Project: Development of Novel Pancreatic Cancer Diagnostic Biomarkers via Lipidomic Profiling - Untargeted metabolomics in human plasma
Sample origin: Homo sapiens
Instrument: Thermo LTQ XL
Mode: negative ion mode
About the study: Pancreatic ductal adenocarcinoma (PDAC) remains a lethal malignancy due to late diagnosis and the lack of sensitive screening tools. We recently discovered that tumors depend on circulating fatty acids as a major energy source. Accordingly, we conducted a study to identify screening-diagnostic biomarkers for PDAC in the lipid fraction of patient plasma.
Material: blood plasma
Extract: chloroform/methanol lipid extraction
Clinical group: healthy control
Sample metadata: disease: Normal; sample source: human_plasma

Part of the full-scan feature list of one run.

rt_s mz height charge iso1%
7 306.918 5.5e4 - -
48 89.024 6.1e4 - -
49 306.918 5.3e4 - -
58 91.004 3.9e5 - -
61 104.954 1.2e5 - -
63 162.839 5.9e5 - -
65 150.886 1.1e6 - -
65 152.883 1.1e6 - -
65 268.800 8.9e5 - -
65 210.842 6.4e5 - -
65 270.797 5.6e5 - -
65 266.803 5.4e5 - -
65 208.845 5.2e5 - -
65 154.880 3.6e5 - -
66 94.925 1.6e6 - -
66 92.928 1.3e6 - -
66 96.922 2.9e5 - -
66 215.032 3.2e6 - -
66 187.006 1.2e6 - -
66 217.029 1.0e6 - -
68 179.056 1.4e6 - -
68 225.060 1.2e6 - -
68 220.870 2.9e5 - -
68 218.873 2.8e5 - -
68 162.912 2.5e5 - -
68 278.829 2.3e5 - -
69 160.915 3.6e5 - -
69 209.066 2.6e5 - -
71 228.902 3.2e5 - -
72 102.957 1.7e6 - -
72 104.954 6.1e5 - -
72 170.944 4.0e5 - -
74 238.931 4.6e5 - -
74 112.985 2.7e6 - -
74 180.972 5.0e5 - -
74 248.959 4.0e5 - -
74 91.004 3.6e5 - -
74 306.918 2.3e5 - -
75 89.024 3.4e5 - -
75 157.011 3.3e5 - -
77 160.915 1.8e5 - -
77 146.983 2.7e5 - -
78 269.087 3.3e5 - -
78 220.870 1.4e5 - -
80 167.020 2.2e5 - -
80 266.803 1.6e5 - -
81 268.800 2.4e5 - -
81 210.841 2.0e5 - -
81 208.844 1.6e5 - -
81 270.797 1.4e5 - -
82 152.883 3.6e5 - -
82 150.886 3.6e5 - -
82 367.157 3.5e5 - -
82 129.055 3.5e5 - -
88 195.810 2.7e5 - -
92 197.807 3.6e5 - -
92 199.804 1.8e5 - -
97 160.842 7.7e5 - -
97 162.839 7.0e5 - -
97 164.836 2.3e5 - -
105 410.220 1.9e6 1 22
105 420.249 1.8e6 1 24
105 374.243 2.7e5 - -
117 164.927 1.1e5 - -
117 154.898 7.6e4 - -
118 343.993 8.8e4 - -
120 255.821 1.1e5 - -
120 257.818 1.1e5 - -
120 219.844 1.1e5 - -
125 293.174 1.2e6 1 17
125 329.151 3.5e5 - -
125 351.133 1.7e5 - -
125 331.148 1.1e5 - -
125 361.161 8.7e4 - -
126 191.107 2.3e5 - -
129 164.927 1.2e5 - -
133 390.238 1.8e5 - -
133 426.215 1.2e5 - -
133 160.915 8.1e4 - -
136 212.978 2.0e5 - -
143 232.914 5.5e4 - -
144 228.902 8.7e4 - -
149 104.954 1.8e5 - -
150 267.122 8.7e4 - -
150 296.889 5.5e4 - -
158 170.944 1.4e5 - -
158 168.989 1.2e5 - -
158 265.147 1.2e5 - -
162 448.304 6.1e4 - -
163 233.154 1.1e5 - -
165 112.985 1.4e6 - -
165 238.931 2.0e5 - -
165 174.955 1.8e5 - -
165 306.918 1.0e5 - -
165 242.942 9.3e4 - -
165 154.974 6.5e4 - -
180 180.972 2.8e5 - -
180 311.167 8.3e4 - -
188 391.295 4.0e6 1 26
188 427.271 6.3e5 1 23
188 459.282 2.9e5 1 24
189 449.253 1.6e5 - -
191 91.004 9.1e4 - -
192 325.183 1.0e5 - -
194 293.178 1.5e5 - -
196 250.144 7.2e5 1 14
196 437.288 1.9e5 - -
196 459.271 6.7e4 - -
198 154.974 4.7e4 - -
201 248.959 2.8e5 - -
201 306.918 7.7e4 - -
202 323.170 2.3e5 - -
202 313.141 1.4e5 - -
202 316.946 1.3e5 - -
202 277.165 6.5e4 - -
202 315.138 5.4e4 - -
206 339.198 1.1e5 - -
207 384.933 4.7e4 - -
207 91.004 3.5e4 - -
211 129.975 2.9e4 - -
212 485.280 4.9e4 - -
212 220.146 4.1e4 - -
214 512.297 2.1e5 1 23
214 586.312 4.0e4 - -
217 562.312 4.8e4 - -
219 321.209 5.7e4 - -
222 538.312 3.0e5 1 26
222 473.280 2.0e5 1 30
222 378.240 1.0e5 - -
222 606.300 3.3e4 - -
226 157.011 5.1e4 - -
226 249.148 1.2e5 - -
228 612.328 1.5e5 1 34
229 349.240 4.9e4 - -
230 524.275 2.6e5 1 27
230 588.327 2.5e5 1 32
230 526.312 6.6e4 - -
231 500.275 2.3e5 1 28
232 564.328 1.6e6 1 30
232 295.226 4.6e4 - -
233 554.299 7.2e4 - -
233 476.276 5.0e5 1 26
233 632.315 6.7e4 - -
235 465.283 3.8e4 - -
236 346.175 6.0e4 - -
237 608.315 7.7e4 - -
238 379.232 6.2e4 - -
239 157.011 4.1e4 - -
239 248.959 1.2e5 - -
239 180.972 1.0e5 - -
239 316.946 5.0e4 - -
239 102.957 3.5e4 - -
239 174.955 2.6e4 - -
241 566.343 9.3e4 - -
241 590.343 9.0e4 - -
243 218.971 4.7e4 - -
243 271.227 4.6e4 - -
243 192.972 3.5e4 - -
244 530.299 1.4e5 1 30
244 154.974 8.1e4 - -
244 102.975 5.1e4 - -
244 128.975 4.0e4 - -
244 540.328 4.5e6 1 27
245 480.307 6.9e4 - -
246 452.276 3.4e5 1 20
247 172.966 3.6e4 - -
248 339.231 8.9e4 - -
249 297.242 9.9e4 - -
250 566.343 1.3e6 1 28
250 634.331 6.6e4 - -
250 556.315 6.5e4 - -
251 478.292 1.7e5 1 25
253 313.237 5.4e4 - -
253 271.227 4.1e5 1 16
253 339.214 9.5e4 - -
256 524.333 1.0e5 - -
256 436.281 8.0e4 - -
257 465.339 7.9e4 - -
257 157.011 4.0e4 - -
258 495.313 4.2e4 - -
259 554.344 1.1e5 - -
259 297.242 3.4e4 - -
261 112.985 1.2e6 - -
261 248.959 3.6e5 - -
261 180.972 2.8e5 - -
261 316.946 1.8e5 - -
261 479.354 1.2e5 - -
261 102.957 1.1e5 - -
261 526.349 6.1e4 - -
261 384.934 6.0e4 - -
261 238.931 5.7e4 - -
261 187.006 5.5e4 - -
261 306.918 3.8e4 - -
261 174.955 3.6e4 - -
264 327.232 6.8e5 1 24
264 395.218 1.4e5 - -
264 745.607 9.4e4 1 49
264 735.578 5.6e4 - -
265 509.328 4.4e4 - -
269 303.232 1.5e5 - -
269 465.302 1.4e6 1 28
269 349.261 2.4e5 - -
270 359.290 2.0e5 - -
270 493.370 1.3e5 - -
270 669.575 1.0e5 - -
270 636.346 6.8e4 - -
271 279.232 7.0e5 1 18
271 389.207 2.1e5 - -
271 299.258 1.6e5 - -
271 445.330 1.5e5 - -
271 396.216 8.4e4 - -
272 568.359 9.7e5 1 29
272 363.208 3.3e5 - -
272 480.307 4.9e5 1 26
273 453.205 1.0e5 - -
274 558.331 5.1e4 - -
277 157.011 3.0e4 - -
279 479.317 1.6e5 1 30
279 102.957 5.5e4 - -
279 507.385 3.0e4 - -
279 313.237 2.5e4 - -
281 238.931 4.1e4 - -
283 299.258 1.4e5 - -
284 327.289 1.2e5 - -
284 248.959 5.4e5 - -
284 316.946 3.2e5 - -
284 384.934 1.3e5 - -
284 464.313 9.1e4 - -
284 580.336 7.2e4 - -
285 493.334 3.1e5 1 32
285 441.393 2.0e5 - -
285 521.401 5.6e4 - -
285 452.921 4.8e4 - -
286 255.232 1.3e5 - -
286 365.207 8.4e4 - -
286 339.208 5.7e4 - -
288 507.349 4.2e4 - -
290 112.985 1.7e6 - -
290 409.367 6.5e4 - -
290 281.247 7.6e5 1 18
290 327.253 1.4e5 - -
290 365.224 1.3e5 - -
290 391.223 8.8e4 - -
290 421.367 7.5e4 - -
290 447.346 5.6e4 - -
291 449.362 5.1e4 - -
292 180.972 4.3e5 - -
292 425.362 8.5e4 - -
292 397.367 1.9e5 - -
292 344.279 1.0e5 - -
293 334.250 1.2e5 - -
293 393.276 7.4e4 - -
299 377.292 3.3e5 1 23
300 387.320 1.8e5 - -
300 299.233 9.1e4 - -
301 346.175 1.5e6 1 19
301 564.341 8.7e5 1 37
301 857.513 1.0e5 1 49
303 465.302 3.4e4 - -
304 833.514 1.0e5 1 47
304 115.136 3.2e4 - -
305 883.530 3.9e4 - -
306 411.382 5.4e4 - -
309 859.529 3.9e4 1 58
312 430.352 3.3e4 - -
312 157.011 2.7e4 - -
313 452.920 1.6e4 - -
314 491.338 6.4e4 - -
314 154.974 2.6e4 - -
314 306.918 2.0e4 - -
315 238.931 3.4e4 - -
317 384.933 5.7e4 - -
319 835.529 6.7e4 - -
319 591.387 6.4e4 - -
320 367.239 6.0e5 1 19
320 283.263 2.8e5 - -
320 393.239 1.8e5 - -
320 293.174 7.5e4 - -
320 353.304 6.1e4 - -
320 370.277 2.8e5 - -
320 372.302 1.3e5 - -
322 343.993 1.4e5 - -
322 139.007 8.7e4 - -
322 465.302 8.0e4 - -
322 885.544 8.3e5 1 51
322 187.006 1.1e5 - -
322 145.727 6.1e4 - -
323 115.139 7.1e4 - -
324 115.121 4.5e4 - -
326 861.545 1.7e5 1 50
326 293.174 5.5e4 - -
326 192.972 4.8e4 - -
326 218.971 4.4e4 - -
326 172.966 3.6e4 - -
327 282.969 5.4e4 - -
329 337.273 3.6e4 - -
329 115.134 3.4e4 - -
331 327.263 1.2e5 1 17
334 162.982 2.4e4 - -
335 888.564 4.0e4 - -
336 115.134 2.3e4 - -
344 157.011 2.9e4 - -
344 218.971 1.8e4 - -
345 129.975 2.3e4 - -
345 293.174 1.8e4 - -
354 102.957 4.8e4 - -
355 112.985 7.7e5 1 2
355 248.959 2.8e5 - -
355 180.972 1.9e5 - -
355 316.946 1.6e5 - -
355 384.933 6.3e4 - -
355 238.931 3.7e4 - -
355 306.918 2.7e4 - -
355 452.920 2.3e4 - -
355 729.610 4.6e4 1 58
355 719.581 2.0e4 - -
357 170.944 1.6e4 - -
358 709.643 2.2e4 - -
361 787.517 2.5e4 - -
362 719.530 1.5e5 1 41
363 653.580 4.6e4 1 42
368 745.546 1.6e5 1 45
368 813.533 2.5e4 - -
368 118.992 1.2e4 - -
369 128.974 1.4e4 - -
370 250.144 1.0e4 - -
372 554.476 2.0e4 - -
376 238.930 1.3e4 - -
376 248.959 1.6e5 - -
376 316.946 7.1e4 - -
376 102.957 2.3e4 - -
376 384.933 2.3e4 - -
376 113.989 1.2e4 - -
378 139.006 1.1e4 - -
380 580.492 1.3e4 - -
381 733.545 6.7e4 1 42
381 774.524 3.1e4 1 49
387 800.539 4.4e4 1 46
387 744.559 2.2e4 - -
389 172.966 1.9e4 - -
391 850.555 1.7e4 - -
392 824.539 4.7e4 1 50
393 218.971 2.1e4 - -
396 154.974 6.6e4 - -
396 110.984 3.8e4 - -
397 826.555 5.3e4 1 56
401 128.974 2.0e4 - -
401 250.144 1.3e4 - -
401 815.548 9.4e3 - -
402 747.561 2.4e5 1 43
408 850.556 5.9e4 1 53
411 762.504 1.2e4 - -
412 206.988 5.8e3 - -
413 776.540 1.5e4 - -
413 773.578 1.3e4 - -
414 180.972 7.0e3 - -
417 582.507 1.8e4 - -
418 826.555 8.1e4 1 49
426 102.975 6.0e4 - -
426 128.975 4.8e4 - -
429 802.555 9.5e4 1 48
431 115.157 6.7e3 - -
432 746.509 8.6e3 - -
435 828.571 5.3e4 1 50
437 139.007 7.8e3 - -
440 218.971 2.0e4 - -
440 172.966 1.9e4 - -
440 192.972 1.8e4 - -
443 495.322 9.7e4 1 27
443 772.525 2.2e4 - -
443 722.508 1.8e5 1 47
443 469.322 7.9e4 1 28
447 112.985 3.1e6 - -
448 748.524 1.7e5 1 50
449 112.985 3.0e6 1 2
450 140.994 1.0e5 - -
450 129.975 3.0e4 - -
450 343.993 2.7e4 - -
450 139.006 2.0e4 - -
450 180.972 1.0e5 - -
451 248.959 5.8e4 - -
451 157.011 5.3e4 - -
451 698.509 4.7e4 - -
451 581.523 4.5e4 - -
453 786.561 1.6e4 - -
454 218.971 1.8e4 - -
454 172.966 1.8e4 - -
455 812.576 1.8e4 - -
456 816.571 1.6e4 - -
459 775.592 6.1e4 1 55
462 778.556 2.0e4 - -
463 878.586 2.4e4 1 51
468 804.572 1.0e5 1 47
478 854.588 6.2e4 1 47
478 766.534 9.9e3 - -
480 218.971 1.1e4 - -
481 172.966 8.8e3 - -
488 102.975 4.7e4 - -
489 831.590 4.5e4 1 29
492 830.586 9.5e4 - -
